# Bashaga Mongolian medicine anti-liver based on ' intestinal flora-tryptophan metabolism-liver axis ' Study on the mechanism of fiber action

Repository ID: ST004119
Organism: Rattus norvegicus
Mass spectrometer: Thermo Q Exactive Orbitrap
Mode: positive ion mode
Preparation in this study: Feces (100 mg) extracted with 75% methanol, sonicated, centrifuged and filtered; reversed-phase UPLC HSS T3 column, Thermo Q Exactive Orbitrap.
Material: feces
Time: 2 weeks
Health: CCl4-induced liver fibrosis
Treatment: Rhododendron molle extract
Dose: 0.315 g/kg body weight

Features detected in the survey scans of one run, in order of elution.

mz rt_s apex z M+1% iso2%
781.527 587 6.9e5 1 38 -
501.339 587 5.3e5 - - -
187.148 587 4.9e5 - - -
403.246 587 2.8e5 - - -
367.336 587 2.7e5 - - -
484.350 587 2.1e5 - - -
689.403 587 1.9e5 - - -
439.321 590 2.3e6 1 31 -
217.195 590 2.2e6 - - -
354.300 590 2.1e6 - - -
497.360 590 2.0e6 1 35 -
203.179 590 1.9e6 - - -
383.331 590 1.9e6 1 32 -
219.174 590 1.6e6 - - -
221.190 590 1.5e6 - - -
207.174 590 1.3e6 - - -
177.164 590 1.2e6 - - -
233.190 590 1.1e6 - - -
247.206 590 1.1e6 - - -
336.274 590 1.0e6 - - -
215.179 590 9.5e5 - - -
201.164 590 9.2e5 - - -
191.179 590 8.4e5 - - -
737.501 590 8.2e5 1 42 -
200.227 590 8.1e5 - - -
229.195 590 7.4e5 - - -
365.320 590 7.4e5 - - -
195.174 590 7.1e5 - - -
245.190 590 6.8e5 - - -
341.230 590 6.1e5 - - -
293.211 590 5.9e5 - - -
205.159 590 5.6e5 - - -
261.221 590 4.6e5 - - -
358.295 590 3.9e5 - - -
411.289 590 3.8e5 - - -
159.117 590 3.8e5 - - -
368.425 590 3.5e5 - - -
352.284 590 3.5e5 - - -
255.211 590 3.4e5 - - -
231.211 590 3.1e5 - - -
715.518 590 3.0e5 - - -
338.305 590 3.0e5 - - -
131.086 590 2.9e5 - - -
271.206 590 2.8e5 - - -
746.524 590 2.8e5 - - -
273.221 590 2.5e5 - - -
107.086 590 2.5e5 - - -
432.267 590 2.1e5 - - -
414.381 590 2.0e5 - - -
406.331 592 1.9e6 - - -
499.324 592 1.5e6 - - -
501.355 592 1.2e6 - - -
693.473 592 9.3e5 - - -
340.284 592 9.2e5 1 21 -
591.316 592 9.1e5 - - -
429.373 592 8.9e5 1 37 -
382.355 592 5.8e5 - - -
403.357 592 5.7e5 - - -
328.284 592 4.9e5 - - -
461.362 592 4.2e5 - - -
633.506 592 2.2e5 - - -
485.249 592 2.1e5 - - -
775.436 592 1.9e5 - - -
133.530 592 1.9e5 - - -
219.211 594 2.4e6 - - -
451.318 594 2.0e6 1 38 -
616.338 594 1.8e6 - - -
649.448 594 9.5e5 - - -
481.328 594 9.4e5 - - -
397.310 594 9.0e5 - - -
397.342 594 6.9e5 - - -
284.911 594 5.2e5 - - -
627.467 594 4.5e5 - - -
388.222 594 4.3e5 2 38 -
464.373 594 3.8e5 - - -
702.499 594 3.7e5 - - -
420.355 594 3.0e5 - - -
374.314 594 2.6e5 - - -
409.310 594 2.2e5 - - -
293.247 596 2.4e6 1 18 -
391.320 596 2.1e6 1 27 -
605.422 596 8.6e5 - - -
443.334 596 2.9e5 - - -
423.289 598 2.0e6 - - -
307.263 598 1.2e6 - - -
512.503 598 6.5e5 - - -
111.117 598 5.6e5 - - -
110.522 598 4.8e5 - - -
658.473 598 4.8e5 - - -
310.310 598 4.3e5 - - -
132.035 598 3.8e5 - - -
125.133 598 3.0e5 - - -
583.441 598 2.9e5 - - -
568.427 600 2.5e6 1 49 -
393.351 600 1.1e6 1 37 -
383.279 600 8.6e5 - - -
369.315 600 8.6e5 - - -
455.351 600 6.7e5 - - -
561.397 600 6.2e5 1 33 -
130.154 600 3.8e5 - - -
